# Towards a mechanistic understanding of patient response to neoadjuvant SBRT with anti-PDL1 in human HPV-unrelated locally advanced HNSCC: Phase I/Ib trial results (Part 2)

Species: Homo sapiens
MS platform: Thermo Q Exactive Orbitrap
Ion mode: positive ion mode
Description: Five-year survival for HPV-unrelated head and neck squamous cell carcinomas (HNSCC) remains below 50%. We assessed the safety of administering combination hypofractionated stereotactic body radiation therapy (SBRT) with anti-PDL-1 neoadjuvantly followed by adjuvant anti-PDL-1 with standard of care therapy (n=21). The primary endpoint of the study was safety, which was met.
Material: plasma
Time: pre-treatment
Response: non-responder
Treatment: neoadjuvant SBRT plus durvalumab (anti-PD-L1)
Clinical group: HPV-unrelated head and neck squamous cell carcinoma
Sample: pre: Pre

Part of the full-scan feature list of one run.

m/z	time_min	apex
185.983	1.70	1.8e6
184.985	1.70	1.2e6
199.988	1.70	3.9e5
122.096	1.70	3.7e5
220.118	1.71	3.9e5
181.072	1.72	2.3e6
232.154	1.72	2.1e6
103.955	1.72	1.7e6
121.966	1.72	1.5e6
105.953	1.72	7.2e5
123.964	1.72	6.6e5
153.138	1.72	4.7e5
231.170	1.72	3.8e5
195.993	1.72	3.8e5
128.951	1.72	3.6e5
144.982	1.73	4.5e7
185.128	1.73	1.9e6
182.985	1.73	1.1e6
163.133	1.73	9.6e5
188.070	1.73	8.6e7
205.097	1.73	7.5e7
146.060	1.73	4.2e6
159.092	1.73	2.4e6
261.144	1.73	2.3e6
144.081	1.73	2.0e6
132.081	1.73	1.5e6
227.079	1.73	1.3e6
118.065	1.73	1.1e6
170.060	1.73	7.6e5
130.065	1.73	5.6e5
206.095	1.73	4.4e5
143.073	1.73	3.8e5
244.154	1.74	4.2e5
80.049	1.74	5.2e6
152.071	1.74	2.0e6
154.990	1.74	1.9e6
157.988	1.74	1.9e6
100.011	1.74	1.7e6
140.986	1.74	1.4e6
245.186	1.74	1.0e6
158.118	1.74	6.2e5
167.998	1.74	4.9e5
227.175	1.74	4.7e5
295.128	1.74	4.1e5
115.964	1.74	3.8e5
344.227	1.74	3.7e5
247.144	1.75	1.6e7
246.170	1.75	5.0e6
82.065	1.75	2.1e6
79.042	1.75	5.9e5
100.076	1.75	4.5e5
388.254	1.75	3.7e5
279.170	1.75	8.7e5
160.133	1.76	1.1e6
265.118	1.77	3.3e6
195.088	1.77	6.4e5
114.091	1.77	4.1e5
84.081	1.78	5.2e7
780.990	1.78	3.5e5
180.065	1.79	6.4e5
218.211	1.79	1.3e6
286.201	1.79	5.6e5
430.170	1.80	4.1e6
416.191	1.80	1.8e6
435.126	1.80	4.2e5
135.084	1.80	1.0e6
395.133	1.80	5.7e5
363.143	1.80	3.8e5
239.091	1.81	2.3e6
288.216	1.82	1.0e6
134.060	1.82	5.2e5
464.191	1.83	6.7e5
215.983	1.83	4.9e5
302.232	1.83	3.8e5
111.020	1.84	8.2e6
111.519	1.84	4.9e6
112.018	1.84	3.4e6
139.988	1.84	3.0e6
110.020	1.84	2.5e6
156.991	1.84	2.3e6
118.086	1.84	1.6e6
199.015	1.84	1.1e6
141.983	1.84	1.0e6
181.014	1.84	9.9e5
111.522	1.84	6.9e5
84.057	1.84	6.4e5
109.522	1.84	5.5e5
216.981	1.84	5.1e5
90.507	1.84	4.9e5
223.988	1.84	4.8e5
186.981	1.84	4.2e5
174.957	1.84	4.1e5
213.196	1.84	1.9e6
246.242	1.84	1.6e6
124.087	1.84	3.5e5
585.270	1.85	1.2e6
137.132	1.85	5.7e5
131.533	1.85	1.9e6
314.232	1.85	9.7e5
132.531	1.85	7.0e5
